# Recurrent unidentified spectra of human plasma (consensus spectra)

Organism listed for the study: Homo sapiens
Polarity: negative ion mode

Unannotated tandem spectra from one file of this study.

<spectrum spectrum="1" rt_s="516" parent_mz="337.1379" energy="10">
<mz_array>337.137</mz_array>
<intensity_array>100</intensity_array>
</spectrum>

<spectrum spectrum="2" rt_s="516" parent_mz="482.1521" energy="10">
<mz_array>473.146 474.149 482.151</mz_array>
<intensity_array>5 1 100</intensity_array>
</spectrum>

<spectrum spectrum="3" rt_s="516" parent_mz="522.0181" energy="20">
<mz_array>112.984 277.998 313.995 318.908 368.006 369.009 369.985 386.016 408.024 409.028 422.989 423.992 430.006 431.010 454.030 455.033 476.011 477.015</mz_array>
<intensity_array>4 17 24 6 100 16 5 9 32 5 4 4 27 5 56 9 20 3</intensity_array>
</spectrum>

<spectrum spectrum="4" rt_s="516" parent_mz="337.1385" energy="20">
<mz_array>235.070 337.138</mz_array>
<intensity_array>1 100</intensity_array>
</spectrum>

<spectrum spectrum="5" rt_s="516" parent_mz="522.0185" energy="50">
<mz_array>231.992 234.008 247.965 250.003 251.007 259.987 270.006 277.998 285.005 286.003 287.983 291.006 292.014 304.014 305.993 313.997 320.009 324.016</mz_array>
<intensity_array>6 5 6 100 8 9 5 13 6 9 6 5 8 13 5 7 4 9</intensity_array>
</spectrum>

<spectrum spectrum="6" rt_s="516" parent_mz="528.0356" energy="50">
<mz_array>71.013 113.024 149.048 150.056 172.038 194.046 198.017 216.027 217.031 247.965 250.003 307.952 333.931 351.943</mz_array>
<intensity_array>3 3 3 15 5 7 15 100 8 6 3 5 4 3</intensity_array>
</spectrum>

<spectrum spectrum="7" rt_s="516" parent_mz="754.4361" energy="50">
<mz_array>81.036 83.051 126.057 143.120 151.088 169.099 170.083 187.110 213.089 268.168 286.178 297.147 315.157 339.204 357.215 426.274 438.274 456.283</mz_array>
<intensity_array>12 98 8 16 7 24 9 100 18 12 15 36 11 10 24 6 8 22</intensity_array>
</spectrum>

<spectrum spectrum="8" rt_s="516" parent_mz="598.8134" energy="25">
<mz_array>109.017 130.087 166.087 210.077 211.080 228.087 338.136 367.696 368.198 431.744 460.254 473.239 475.260 484.265 484.766 485.270 589.807 590.310</mz_array>
<intensity_array>6 4 10 100 7 4 6 19 6 8 4 5 5 48 20 6 10 5</intensity_array>
</spectrum>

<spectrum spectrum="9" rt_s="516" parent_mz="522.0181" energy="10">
<mz_array>112.985 313.994 368.005 386.017 422.989 430.006 454.030 455.033 476.012 477.015 522.017</mz_array>
<intensity_array>4 3 31 7 5 25 42 2 96 16 100</intensity_array>
</spectrum>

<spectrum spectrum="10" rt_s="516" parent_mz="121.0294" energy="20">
<mz_array>84.072 121.029</mz_array>
<intensity_array>1 100</intensity_array>
</spectrum>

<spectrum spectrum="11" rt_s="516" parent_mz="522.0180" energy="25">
<mz_array>112.985 247.964 277.998 292.013 304.013 313.995 318.906 328.011 341.990 346.024 348.003 368.006 369.009 369.985 408.024 409.027 430.006 454.029</mz_array>
<intensity_array>6 4 32 6 8 31 6 5 4 7 10 100 14 5 59 9 12 23</intensity_array>
</spectrum>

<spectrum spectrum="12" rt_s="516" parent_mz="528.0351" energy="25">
<mz_array>112.985 216.027 247.964 351.941 352.944 392.059 393.063 460.046</mz_array>
<intensity_array>4 20 2 21 2 100 14 4</intensity_array>
</spectrum>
